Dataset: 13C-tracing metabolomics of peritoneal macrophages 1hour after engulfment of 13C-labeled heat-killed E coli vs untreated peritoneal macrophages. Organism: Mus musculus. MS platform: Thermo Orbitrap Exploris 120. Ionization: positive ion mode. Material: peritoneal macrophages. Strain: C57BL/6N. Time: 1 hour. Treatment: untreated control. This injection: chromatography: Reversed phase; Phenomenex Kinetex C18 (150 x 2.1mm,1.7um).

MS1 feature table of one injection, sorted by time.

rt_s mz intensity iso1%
204 87.092 9.1e5 -
204 97.076 8.6e5 -
204 113.071 8.1e5 -
204 153.114 7.6e5 -
204 112.087 7.0e5 -
204 111.092 6.4e5 -
204 163.098 5.4e5 -
204 469.361 4.3e5 53
204 151.098 4.3e5 -
204 140.082 3.6e5 -
204 167.129 3.5e5 -
204 99.092 3.2e5 -
204 138.103 3.2e5 -
204 155.129 2.8e5 -
204 140.118 2.3e5 -
204 113.108 2.3e5 -
204 192.124 1.9e5 -
204 169.145 1.8e5 -
204 152.118 1.7e5 -
204 194.140 1.7e5 -
204 190.109 1.2e5 -
204 206.140 1.2e5 -
204 115.087 1.2e5 -
204 180.124 1.1e5 -
204 170.092 9.5e4 -
204 175.098 9.3e4 -
204 176.106 7.8e4 -
204 219.135 6.6e4 -
204 164.043 6.4e4 -
204 110.071 1.1e6 -
204 101.071 8.1e5 -
204 129.066 2.5e5 -
204 131.082 2.2e5 -
204 284.295 4.8e5 17
204 526.395 7.0e4 -
205 876.662 9.0e4 -
205 449.825 1.2e5 59
205 705.589 7.5e4 -
205 310.310 1.0e5 -
206 122.071 4.1e5 -
